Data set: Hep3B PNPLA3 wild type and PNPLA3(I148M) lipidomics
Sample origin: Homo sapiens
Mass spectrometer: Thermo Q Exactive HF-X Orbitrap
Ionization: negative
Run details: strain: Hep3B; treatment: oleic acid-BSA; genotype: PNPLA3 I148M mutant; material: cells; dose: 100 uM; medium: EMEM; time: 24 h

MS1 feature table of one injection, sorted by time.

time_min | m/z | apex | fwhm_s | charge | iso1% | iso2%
16.33 | 1055.6220 | 4.4e4 | 11 | 1 | 72 | -
16.33 | 806.6065 | 3.6e4 | 4 | - | - | -
16.33 | 642.5604 | 3.6e4 | 8 | 1 | 62 | -
16.34 | 1102.7217 | 3.7e4 | 5 | - | - | -
16.36 | 1034.7365 | 2.8e5 | 5 | 1 | 58 | 17
16.36 | 799.6673 | 5.1e4 | 16 | 1 | 69 | -
16.36 | 748.6149 | 4.4e4 | 15 | - | - | -
16.36 | 1063.6486 | 3.7e4 | 16 | - | - | -
16.37 | 912.6695 | 5.7e4 | 28 | - | - | -
16.39 | 734.5927 | 9.2e4 | 7 | - | - | -
16.40 | 983.8402 | 1.3e5 | 8 | 1 | 85 | -
16.40 | 1051.8275 | 1.2e5 | 6 | 1 | 62 | -
16.40 | 206.9420 | 3.8e4 | 34 | - | - | -
16.42 | 850.6327 | 1.2e5 | 6 | 1 | 58 | -
16.42 | 666.6044 | 8.9e4 | 7 | 1 | 44 | -
16.43 | 812.6190 | 2.2e5 | 8 | - | - | -
16.43 | 1221.8197 | 9.7e4 | 7 | 1 | 78 | 32
16.43 | 1175.8151 | 5.0e4 | 5 | 1 | 78 | -
16.45 | 747.6165 | 1.6e5 | 19 | - | - | -
16.45 | 1384.7546 | 1.1e5 | 6 | 1 | 73 | 37
16.45 | 1310.7504 | 7.9e4 | 5 | 1 | 62 | -
16.45 | 1197.7844 | 6.4e4 | 6 | 1 | 104 | 45
16.45 | 1332.7375 | 4.8e4 | 5 | 1 | 81 | -
16.45 | 757.6473 | 4.1e4 | 32 | - | - | -
16.45 | 248.8861 | 3.7e4 | 21 | - | - | -
16.47 | 1316.7678 | 2.5e5 | 6 | 1 | 73 | 35
16.47 | 1170.7654 | 2.0e5 | 5 | 1 | 74 | 63
16.47 | 473.2825 | 1.0e5 | 9 | 1 | 33 | -
16.47 | 496.4818 | 8.6e4 | 115 | - | - | -
16.47 | 1264.7522 | 8.5e4 | 5 | 1 | 98 | 39
16.47 | 710.6505 | 7.8e4 | 11 | - | - | -
16.47 | 611.5615 | 6.6e4 | 7 | 1 | 37 | -
16.47 | 1452.7401 | 4.9e4 | 5 | 1 | 95 | -
16.47 | 1238.7511 | 4.0e4 | 8 | - | - | -
16.47 | 329.2334 | 3.9e4 | 15 | - | - | -
16.47 | 1378.7366 | 3.6e4 | 5 | - | - | -
16.47 | 426.4036 | 3.6e4 | 13 | - | - | -
16.47 | 1008.9005 | 3.6e4 | 14 | - | - | -
16.48 | 293.1759 | 3.3e5 | 7 | 1 | 18 | -
16.48 | 527.4667 | 2.1e5 | 12 | 1 | 36 | -
16.48 | 499.4354 | 1.8e5 | 9 | 1 | 30 | -
16.48 | 481.3323 | 1.4e5 | 7 | 1 | 26 | -
16.48 | 693.5676 | 1.3e5 | 5 | 1 | 71 | -
16.48 | 831.6055 | 1.0e5 | 4 | - | - | -
16.48 | 1044.7577 | 6.1e4 | 5 | - | - | -
16.48 | 513.4513 | 6.1e4 | 7 | 1 | 35 | -
16.48 | 556.5015 | 6.1e4 | 10 | - | - | -
16.48 | 248.9450 | 5.4e4 | 14 | - | - | -
16.48 | 1494.9414 | 5.3e4 | 5 | 1 | 86 | -
16.48 | 710.5585 | 3.7e4 | 4 | - | - | -
16.48 | 859.6310 | 3.6e4 | 6 | - | - | -
16.50 | 692.6201 | 2.9e5 | 6 | 1 | 41 | -
16.50 | 737.5767 | 1.1e5 | 7 | 1 | 56 | -
16.50 | 368.9614 | 7.7e4 | 14 | - | - | -
16.50 | 939.6793 | 7.4e4 | 17 | 1 | 67 | -
16.50 | 582.5305 | 6.3e4 | 6 | - | - | -
16.50 | 485.4196 | 5.4e4 | 10 | 1 | 47 | -
16.50 | 249.0335 | 4.9e4 | 18 | - | - | -
16.50 | 584.5326 | 3.9e4 | 9 | - | - | -
16.51 | 760.6087 | 1.8e5 | 5 | - | - | -
16.51 | 885.7063 | 8.8e4 | 17 | 1 | 64 | -
16.53 | 746.5902 | 3.0e5 | 4 | 1 | 63 | -
16.53 | 910.6587 | 9.7e4 | 6 | 1 | 56 | -
16.53 | 632.5988 | 5.2e4 | 5 | - | - | -
16.53 | 1385.8869 | 3.7e4 | 6 | 1 | 82 | -
16.54 | 834.6785 | 1.7e5 | 18 | - | - | -
16.54 | 520.9100 | 1.2e5 | 50 | - | - | -
16.54 | 874.7001 | 7.8e4 | 7 | 1 | 38 | -
16.54 | 668.5770 | 6.9e4 | 5 | 1 | 54 | -
16.54 | 695.5951 | 6.2e4 | 4 | - | - | -
16.56 | 711.5598 | 5.4e4 | 6 | - | - | -
16.56 | 248.8899 | 4.4e4 | 17 | - | - | -
16.57 | 779.5477 | 4.0e4 | 5 | - | - | -
16.59 | 719.5869 | 8.6e4 | 18 | 1 | 43 | -
16.60 | 730.5763 | 2.0e5 | 7 | 1 | 43 | 15
16.60 | 1206.8096 | 9.4e4 | 7 | 1 | 80 | 92
16.60 | 839.6185 | 4.9e4 | 5 | - | - | -
16.60 | 776.6025 | 4.6e4 | 4 | - | - | -
16.60 | 708.6148 | 4.3e4 | 4 | - | - | -
16.62 | 786.6021 | 2.5e5 | 10 | 1 | 54 | 16
16.62 | 824.6181 | 1.9e5 | 7 | 1 | 50 | -
16.62 | 348.9541 | 3.8e4 | 36 | - | - | -
16.64 | 1397.8880 | 1.4e5 | 7 | 1 | 70 | 41
16.65 | 824.5794 | 4.7e4 | 10 | - | - | -
16.67 | 624.5937 | 1.8e5 | 5 | 1 | 48 | -
16.67 | 812.5835 | 3.6e4 | 8 | - | - | -
16.68 | 214.5132 | 1.2e5 | 6 | - | - | -
16.68 | 1192.7844 | 7.7e4 | 10 | - | - | -
16.68 | 728.6421 | 6.7e4 | 5 | - | - | -
16.68 | 796.6311 | 4.9e4 | 5 | - | - | -
16.68 | 372.9015 | 3.8e4 | 121 | - | - | -
16.70 | 484.9997 | 1.2e5 | 367 | - | - | -
16.70 | 778.6599 | 1.2e5 | 5 | 1 | 58 | -
16.70 | 1331.2138 | 1.0e5 | 4 | 1 | 49 | -
16.70 | 1340.2397 | 8.9e4 | 4 | 1 | 117 | -
16.70 | 790.6026 | 7.8e4 | 6 | 1 | 70 | -
16.70 | 1330.2102 | 7.3e4 | 4 | - | - | -
16.70 | 718.6153 | 7.2e4 | 5 | - | - | -
16.70 | 843.6592 | 3.7e4 | 11 | - | - | -
16.71 | 1018.7415 | 2.8e5 | 10 | 1 | 68 | 26
16.71 | 785.6525 | 1.6e5 | 15 | 1 | 49 | -
16.71 | 722.5908 | 9.7e4 | 7 | - | - | -
16.71 | 859.6284 | 6.6e4 | 14 | - | - | -
16.71 | 229.9055 | 5.5e4 | 15 | - | - | -
16.71 | 302.8270 | 4.8e4 | 5 | - | - | -
16.71 | 556.8808 | 4.4e4 | 18 | - | - | -
16.73 | 1191.7815 | 9.7e4 | 21 | - | - | -
16.73 | 654.6053 | 9.0e4 | 6 | - | - | -
16.73 | 1049.6389 | 6.1e4 | 16 | - | - | -
16.73 | 697.9630 | 5.9e4 | 5 | - | - | -
16.73 | 271.2280 | 4.5e4 | 12 | - | - | -
16.73 | 682.6256 | 4.4e4 | 7 | - | - | -
16.73 | 815.5635 | 3.7e4 | 34 | - | - | -
16.73 | 265.1479 | 3.7e4 | 19 | - | - | -
16.73 | 311.2228 | 3.6e4 | 62 | - | - | -
16.74 | 831.5962 | 1.1e5 | 65 | - | - | -
16.74 | 981.6504 | 1.0e5 | 17 | 1 | 70 | -
16.74 | 1194.8081 | 5.4e4 | 5 | - | - | -
16.74 | 757.6458 | 4.8e4 | 10 | - | - | -
16.76 | 913.6630 | 3.4e5 | 18 | 1 | 55 | 14
16.76 | 836.6165 | 1.4e5 | 5 | 1 | 54 | -
16.76 | 1029.8696 | 1.1e5 | 15 | 1 | 46 | -
16.76 | 1001.8432 | 8.3e4 | 5 | 1 | 55 | -
16.76 | 874.5955 | 6.5e4 | 6 | - | - | -
16.76 | 674.4847 | 5.7e4 | 27 | - | - | -
16.76 | 826.6777 | 4.2e4 | 5 | - | - | -
16.76 | 1117.6243 | 4.2e4 | 13 | - | - | -
16.77 | 1059.8904 | 1.1e5 | 5 | 1 | 63 | -
16.77 | 875.6877 | 4.5e4 | 10 | - | - | -
16.77 | 700.4997 | 3.9e4 | 32 | - | - | -
16.79 | 300.0964 | 1.3e5 | 114 | - | - | -
16.79 | 873.6886 | 1.1e5 | 7 | - | - | -
16.79 | 991.9028 | 9.5e4 | 8 | 1 | 84 | -
16.79 | 1125.8475 | 6.0e4 | 6 | 1 | 95 | -
16.79 | 742.6322 | 4.1e4 | 8 | - | - | -
16.79 | 732.5920 | 3.9e4 | 5 | - | - | -
16.79 | 940.6712 | 3.7e4 | 4 | - | - | -
16.80 | 758.6071 | 1.0e5 | 7 | 1 | 41 | -
16.80 | 723.5932 | 4.4e4 | 11 | 1 | 56 | -
16.80 | 1007.8979 | 3.7e4 | 8 | 1 | 101 | -
16.82 | 1182.8097 | 1.5e5 | 7 | 1 | 72 | -
16.83 | 950.6920 | 1.0e5 | 6 | 1 | 54 | -
16.83 | 841.6278 | 3.6e4 | 39 | - | - | -
16.85 | 640.5803 | 9.8e4 | 5 | 1 | 51 | 38
16.85 | 385.9387 | 4.3e4 | 20 | - | - | -
16.85 | 765.5895 | 3.8e4 | 5 | - | - | -
16.85 | 797.6508 | 3.6e4 | 7 | - | - | -
16.87 | 786.6258 | 3.3e5 | 7 | 1 | 52 | 13
16.87 | 780.5819 | 2.6e5 | 6 | 1 | 48 | -
16.87 | 678.6037 | 6.6e4 | 5 | - | - | -
16.87 | 778.6387 | 5.5e4 | 19 | - | - | -
16.87 | 708.6075 | 5.4e4 | 7 | - | - | -
16.88 | 620.5985 | 2.9e5 | 6 | 1 | 49 | -
16.88 | 1427.9000 | 7.6e4 | 5 | 1 | 80 | -
16.88 | 1050.6413 | 4.6e4 | 11 | - | - | -
16.90 | 741.6519 | 9.7e4 | 7 | - | - | -
16.90 | 212.9644 | 4.2e4 | 37 | - | - | -
16.91 | 809.6395 | 1.1e5 | 8 | 1 | 40 | -
16.91 | 812.5850 | 4.9e4 | 61 | - | - | -
16.92 | 1262.7948 | 5.7e4 | 7 | 1 | 87 | -
16.92 | 248.8899 | 4.3e4 | 41 | - | - | -
16.94 | 843.5930 | 1.3e5 | 42 | - | - | -
16.94 | 840.6217 | 4.8e4 | 12 | - | - | -
16.94 | 764.6052 | 4.5e4 | 6 | - | - | -
16.96 | 1057.7481 | 9.2e4 | 9 | 1 | 63 | 29
16.96 | 1030.5956 | 6.5e4 | 7 | 1 | 44 | -
16.96 | 824.6192 | 5.9e4 | 6 | - | - | -
16.96 | 956.5911 | 4.4e4 | 6 | - | - | -
16.96 | 873.7020 | 4.0e4 | 7 | - | - | -
16.96 | 249.0309 | 3.9e4 | 16 | - | - | -
16.97 | 748.6076 | 2.6e5 | 7 | 1 | 53 | 14
16.97 | 962.6079 | 1.2e5 | 7 | 1 | 56 | -
16.97 | 796.6297 | 4.5e4 | 7 | - | - | -
16.97 | 1098.5815 | 4.5e4 | 7 | - | - | -
16.97 | 844.6456 | 3.7e4 | 24 | - | - | -
16.99 | 1083.7634 | 3.4e5 | 9 | 1 | 68 | 31
16.99 | 680.6199 | 2.5e5 | 6 | 1 | 43 | -
16.99 | 762.6003 | 2.0e5 | 15 | 1 | 54 | -
16.99 | 747.6160 | 1.6e5 | 58 | - | - | -
16.99 | 774.6223 | 8.7e4 | 5 | 1 | 52 | -
16.99 | 706.6363 | 7.4e4 | 7 | 1 | 60 | -
16.99 | 1097.8603 | 4.4e4 | 29 | - | - | -
17.00 | 736.5860 | 9.5e4 | 14 | - | - | -
17.05 | 874.6333 | 1.7e5 | 6 | 1 | 59 | -
17.07 | 953.6942 | 2.2e5 | 16 | 1 | 62 | -
17.07 | 810.6823 | 1.2e5 | 5 | 1 | 45 | -
17.07 | 873.6777 | 6.6e4 | 4 | - | - | -
17.07 | 848.6559 | 5.8e4 | 4 | - | - | -
17.07 | 992.6643 | 5.2e4 | 5 | 1 | 69 | -
17.08 | 876.6449 | 5.7e4 | 8 | - | - | -
17.08 | 1044.8562 | 4.5e4 | 21 | - | - | -
17.08 | 269.2122 | 3.6e4 | 67 | - | - | -
17.10 | 766.6183 | 1.7e5 | 6 | 1 | 45 | -
17.10 | 1479.8911 | 1.1e5 | 6 | 1 | 78 | -
17.10 | 698.6308 | 1.1e5 | 5 | 1 | 26 | -
17.10 | 778.6089 | 8.4e4 | 6 | 1 | 45 | -
17.10 | 771.6393 | 7.5e4 | 6 | 1 | 49 | 35
17.10 | 920.6751 | 6.3e4 | 21 | 1 | 70 | -
17.10 | 774.6020 | 5.6e4 | 5 | 1 | 57 | -
17.10 | 764.6241 | 5.5e4 | 8 | - | - | -
17.10 | 647.4657 | 5.1e4 | 30 | - | - | -
17.12 | 646.6139 | 2.8e5 | 5 | 1 | 39 | 14
17.12 | 806.5971 | 2.0e5 | 6 | 1 | 65 | -
17.12 | 1021.6822 | 7.7e4 | 13 | 1 | 60 | -
17.12 | 839.6194 | 5.9e4 | 22 | - | - | -
17.12 | 275.0763 | 5.0e4 | 26 | - | - | -
17.12 | 826.6857 | 4.0e4 | 18 | - | - | -
17.13 | 204.9701 | 3.6e4 | 37 | - | - | -
17.14 | 868.6051 | 2.7e5 | 7 | 1 | 53 | -
17.14 | 1224.8192 | 1.7e5 | 5 | 1 | 92 | 40
17.14 | 936.5930 | 9.3e4 | 7 | 1 | 78 | -
17.14 | 1004.5798 | 4.5e4 | 6 | 1 | 86 | -
17.16 | 825.6873 | 5.7e4 | 18 | - | - | -
17.17 | 770.6077 | 5.5e4 | 7 | 1 | 49 | -
17.17 | 861.5932 | 5.0e4 | 45 | - | - | -
17.17 | 848.6931 | 3.8e4 | 10 | - | - | -
17.19 | 1009.7477 | 2.1e5 | 7 | 1 | 78 | 23
17.19 | 763.6029 | 8.9e4 | 7 | 1 | 28 | -
17.19 | 314.1122 | 5.5e4 | 100 | - | - | -
17.19 | 214.5118 | 4.9e4 | 6 | - | - | -
17.19 | 1017.8373 | 4.2e4 | 44 | - | - | -
17.20 | 696.6078 | 6.3e4 | 5 | 1 | 53 | 39
17.22 | 723.6256 | 5.8e4 | 9 | - | - | -
17.23 | 668.6201 | 2.5e5 | 6 | 1 | 50 | -
17.23 | 736.6120 | 2.2e5 | 6 | 1 | 50 | -
17.23 | 690.6410 | 4.8e4 | 7 | 1 | 40 | -
17.25 | 888.6702 | 1.9e5 | 24 | - | - | -
17.26 | 820.6456 | 8.5e4 | 22 | - | - | -
17.26 | 982.6735 | 4.6e4 | 15 | 1 | 72 | -
17.28 | 872.6384 | 2.6e5 | 19 | 1 | 64 | -
17.28 | 1035.7641 | 1.0e5 | 6 | 1 | 79 | -
17.28 | 762.6244 | 8.2e4 | 4 | - | - | -
17.28 | 918.6190 | 5.3e4 | 5 | - | - | -
17.30 | 694.6347 | 2.0e5 | 6 | 1 | 41 | -
17.30 | 889.6742 | 1.2e5 | 20 | 1 | 67 | 41
17.30 | 1193.6105 | 4.4e4 | 18 | - | - | -
17.31 | 778.6375 | 6.7e4 | 15 | - | - | -
17.31 | 795.6349 | 5.7e4 | 14 | - | - | -
17.33 | 896.6755 | 1.7e5 | 17 | 1 | 51 | 17
17.33 | 1131.6410 | 1.1e5 | 15 | 1 | 67 | -
17.33 | 1125.8496 | 7.6e4 | 7 | 1 | 96 | 52
17.33 | 874.6454 | 5.5e4 | 16 | - | - | -
17.33 | 945.7277 | 4.5e4 | 13 | 1 | 64 | -
17.33 | 559.4399 | 4.2e4 | 66 | - | - | -
17.33 | 243.1600 | 3.9e4 | 30 | - | - | -
17.34 | 509.4937 | 2.7e5 | 119 | - | - | -
17.34 | 1063.6539 | 1.8e5 | 16 | 1 | 61 | 24
17.34 | 1029.8677 | 1.5e5 | 7 | 1 | 26 | -
17.34 | 1001.8418 | 1.4e5 | 5 | 1 | 61 | 59
17.34 | 849.6619 | 1.3e5 | 13 | - | - | -
17.34 | 943.6526 | 7.1e4 | 15 | - | - | -
17.34 | 713.5375 | 6.5e4 | 30 | 1 | 42 | -
17.34 | 917.6494 | 4.9e4 | 16 | - | - | -
17.34 | 821.6487 | 4.9e4 | 19 | - | - | -
17.34 | 1674.3805 | 4.7e4 | 12 | 1 | 138 | 84
17.34 | 1041.6588 | 4.7e4 | 12 | 1 | 79 | -
17.34 | 979.6941 | 4.6e4 | 14 | - | - | -
17.34 | 1008.8960 | 4.3e4 | 12 | - | - | -
17.34 | 1267.6145 | 4.1e4 | 16 | - | - | -
17.34 | 1012.6477 | 3.8e4 | 15 | - | - | -
17.34 | 1079.6291 | 3.7e4 | 16 | - | - | -
17.36 | 1059.8891 | 2.0e5 | 5 | 1 | 63 | 26
17.36 | 991.9021 | 1.8e5 | 7 | 1 | 69 | 26
17.36 | 989.6496 | 1.2e5 | 14 | 1 | 58 | 31
17.36 | 1199.6273 | 6.5e4 | 15 | 1 | 72 | -
17.36 | 922.6897 | 5.3e4 | 17 | 1 | 45 | -
17.36 | 650.5172 | 4.7e4 | 58 | - | - | -
17.36 | 860.1530 | 4.3e4 | 12 | - | - | -
17.36 | 867.0858 | 4.1e4 | 7 | - | - | -
17.36 | 852.3917 | 4.0e4 | 10 | - | - | -
17.36 | 462.3225 | 3.7e4 | 13 | - | - | -
17.37 | 780.6343 | 1.1e5 | 7 | - | - | -
17.37 | 712.6458 | 9.5e4 | 4 | 1 | 50 | -
17.37 | 1057.6360 | 7.5e4 | 17 | 1 | 63 | -
17.37 | 567.5362 | 5.4e4 | 82 | - | - | -
17.37 | 859.2296 | 4.6e4 | 9 | - | - | -
17.37 | 1007.8965 | 3.7e4 | 36 | - | - | -
17.39 | 1276.8118 | 1.9e5 | 5 | 1 | 68 | 28
17.39 | 973.6706 | 8.0e4 | 10 | 1 | 57 | -
17.39 | 1162.8195 | 6.2e4 | 5 | - | - | -
17.39 | 1344.7974 | 5.0e4 | 5 | 1 | 85 | -
17.39 | 1011.6405 | 4.4e4 | 14 | - | - | -
17.39 | 816.6090 | 3.6e4 | 41 | - | - | -
17.40 | 732.6127 | 2.8e5 | 5 | 1 | 41 | -
17.40 | 697.6105 | 1.5e5 | 6 | 1 | 54 | 35
17.40 | 634.6140 | 1.4e5 | 5 | 1 | 35 | -
17.40 | 997.6722 | 7.0e4 | 13 | - | - | -
17.40 | 685.5058 | 6.8e4 | 104 | 1 | 55 | -
17.40 | 876.6829 | 6.4e4 | 16 | - | - | -
17.40 | 1125.6230 | 5.4e4 | 18 | 1 | 69 | -
17.41 | 670.5913 | 2.1e5 | 6 | - | - | -
17.41 | 510.4972 | 1.2e5 | 88 | - | - | -
17.41 | 629.4429 | 5.9e4 | 16 | - | - | -
17.41 | 847.6625 | 4.8e4 | 11 | - | - | -
17.41 | 944.6602 | 4.4e4 | 21 | - | - | -
17.43 | 672.5889 | 8.4e4 | 6 | - | - | -
17.43 | 794.5963 | 6.5e4 | 6 | - | - | -
17.44 | 668.6203 | 9.9e4 | 6 | - | - | -
17.44 | 801.6774 | 7.2e4 | 14 | - | - | -
17.44 | 778.6163 | 7.2e4 | 4 | - | - | -
17.44 | 840.6498 | 4.9e4 | 4 | - | - | -
17.44 | 1085.7794 | 4.0e4 | 4 | - | - | -
17.44 | 850.6680 | 3.6e4 | 7 | - | - | -
17.46 | 710.6281 | 9.4e4 | 4 | 1 | 68 | -
17.47 | 1378.1081 | 1.5e5 | 6 | 1 | 88 | 43
17.47 | 1301.0948 | 4.0e4 | 5 | 1 | 52 | -
17.47 | 810.6407 | 3.7e4 | 9 | - | - | -
17.49 | 870.7042 | 6.7e4 | 7 | - | - | -
17.50 | 1290.1519 | 5.5e4 | 7 | 1 | 99 | 54
17.52 | 214.5086 | 5.8e4 | 11 | - | - | -
17.52 | 662.6100 | 4.3e4 | 4 | - | - | -
17.53 | 694.6349 | 1.2e5 | 5 | - | - | -
17.53 | 764.6056 | 4.3e4 | 12 | - | - | -
17.56 | 720.5901 | 4.7e4 | 45 | - | - | -
17.58 | 747.6323 | 3.3e5 | 4 | 1 | 26 | -
17.58 | 668.6128 | 9.3e4 | 5 | 1 | 48 | -
17.58 | 695.6339 | 6.3e4 | 9 | 1 | 41 | -
17.58 | 792.6189 | 6.1e4 | 4 | - | - | -
17.58 | 486.9968 | 5.5e4 | 5 | - | - | -
17.59 | 242.9945 | 5.4e4 | 8 | - | - | -
17.59 | 1046.7715 | 4.9e4 | 4 | 1 | 58 | -
17.59 | 249.0313 | 4.0e4 | 20 | - | - | -
17.62 | 774.6214 | 8.9e4 | 4 | 1 | 47 | -
17.62 | 706.6352 | 8.1e4 | 6 | 1 | 58 | 26
17.62 | 704.6570 | 5.7e4 | 10 | - | - | -
17.62 | 882.6216 | 3.8e4 | 6 | - | - | -
17.64 | 866.6649 | 1.1e5 | 26 | 1 | 63 | -
17.64 | 248.9450 | 4.5e4 | 29 | - | - | -
17.64 | 772.6445 | 4.2e4 | 9 | - | - | -
17.65 | 852.6488 | 9.3e4 | 6 | 1 | 66 | -
17.65 | 758.6081 | 6.7e4 | 8 | 1 | 58 | -
17.67 | 784.6230 | 2.2e5 | 6 | 1 | 44 | -
17.67 | 834.6289 | 1.5e5 | 5 | 1 | 58 | -
17.67 | 674.6450 | 8.2e4 | 5 | 1 | 46 | -
17.67 | 716.6163 | 4.7e4 | 97 | - | - | -
17.68 | 710.6224 | 2.8e5 | 5 | 1 | 57 | 33
17.68 | 737.6417 | 1.8e5 | 5 | 1 | 60 | -
17.70 | 1006.7844 | 6.0e4 | 8 | 1 | 65 | -
17.71 | 642.5965 | 5.5e4 | 5 | - | - | -
17.73 | 747.6152 | 1.6e5 | 13 | 1 | 21 | -
17.73 | 1085.7796 | 1.0e5 | 8 | 1 | 75 | -
17.76 | 682.6366 | 1.2e5 | 7 | 1 | 43 | -
17.76 | 750.6238 | 1.2e5 | 6 | 1 | 45 | -
17.79 | 843.5928 | 1.5e5 | 77 | - | - | -
17.79 | 786.6383 | 5.5e4 | 9 | 1 | 52 | -
17.81 | 817.6507 | 5.2e4 | 5 | 1 | 68 | -
17.82 | 1011.7640 | 2.9e5 | 8 | 1 | 79 | 23
17.84 | 1105.7670 | 1.3e5 | 6 | 1 | 69 | -
17.87 | 854.6643 | 2.2e5 | 7 | 1 | 59 | 23
17.87 | 312.1720 | 4.7e4 | 63 | - | - | -
17.89 | 747.6321 | 3.4e5 | 4 | 1 | 33 | -
17.89 | 668.6123 | 9.8e4 | 5 | 1 | 40 | -
17.89 | 214.5049 | 9.3e4 | 7 | - | - | -
17.89 | 780.6724 | 8.2e4 | 4 | - | - | -
17.89 | 792.6185 | 7.0e4 | 5 | - | - | -
17.89 | 206.9420 | 5.7e4 | 94 | - | - | -
17.89 | 204.9701 | 4.4e4 | 4 | - | - | -
17.90 | 523.5094 | 2.1e5 | 138 | - | - | -
17.90 | 721.5868 | 5.9e4 | 31 | - | - | -
17.90 | 248.8870 | 3.6e4 | 26 | - | - | -
17.90 | 717.6113 | 3.6e4 | 118 | - | - | -
17.92 | 884.7203 | 2.1e5 | 5 | - | - | -
17.92 | 204.9399 | 1.1e5 | 171 | - | - | -
17.92 | 1393.9152 | 3.8e4 | 16 | - | - | -
17.93 | 202.9391 | 8.3e4 | 103 | - | - | -
17.93 | 952.7072 | 4.8e4 | 4 | - | - | -
17.95 | 203.9406 | 4.6e4 | 77 | - | - | -
17.95 | 682.6367 | 4.1e4 | 4 | - | - | -
17.96 | 941.6953 | 3.9e4 | 25 | - | - | -
17.99 | 720.6514 | 9.5e4 | 9 | 1 | 48 | -
17.99 | 788.6398 | 7.0e4 | 7 | 1 | 59 | -
18.01 | 722.6670 | 6.8e4 | 6 | 1 | 53 | -
18.01 | 790.6548 | 6.0e4 | 5 | - | - | -
18.04 | 802.6325 | 6.5e4 | 5 | 1 | 46 | -
18.05 | 249.0308 | 3.6e4 | 8 | - | - | -
18.07 | 896.6361 | 2.4e5 | 6 | 1 | 52 | 20
18.07 | 860.5915 | 1.6e5 | 105 | - | - | -
18.07 | 236.9299 | 1.4e5 | 173 | - | - | -
18.07 | 719.5863 | 9.9e4 | 146 | 1 | 56 | -
18.07 | 230.9313 | 8.4e4 | 115 | - | - | -
18.07 | 1032.6113 | 4.9e4 | 6 | 1 | 73 | -
18.08 | 762.6004 | 2.0e5 | 79 | 1 | 51 | -
18.08 | 964.6238 | 9.5e4 | 7 | 1 | 58 | -
18.08 | 524.5128 | 8.8e4 | 92 | - | - | -
18.10 | 1107.8879 | 4.1e4 | 9 | - | - | -
18.10 | 248.9484 | 3.7e4 | 13 | - | - | -
18.10 | 1044.8567 | 3.6e4 | 33 | 1 | 80 | -
18.12 | 708.6521 | 9.2e4 | 5 | - | - | -
18.12 | 1039.9026 | 5.4e4 | 7 | 1 | 76 | -
18.13 | 1343.9016 | 5.2e4 | 9 | 1 | 86 | 32
18.18 | 696.6517 | 2.4e5 | 6 | 1 | 48 | 17
18.18 | 666.6411 | 1.5e5 | 5 | 1 | 45 | -
18.18 | 734.6291 | 8.7e4 | 6 | 1 | 42 | -
18.19 | 764.6397 | 1.7e5 | 6 | 1 | 49 | 15
18.19 | 686.6223 | 4.2e4 | 5 | - | - | -
18.21 | 1369.9167 | 2.5e5 | 9 | 1 | 80 | 43
18.21 | 1419.9299 | 9.9e4 | 15 | 1 | 75 | -
18.21 | 348.9540 | 6.1e4 | 77 | - | - | -
18.24 | 1391.8978 | 4.0e4 | 7 | 1 | 81 | -
18.30 | 697.4636 | 4.4e4 | 9 | 2 | 114 | -
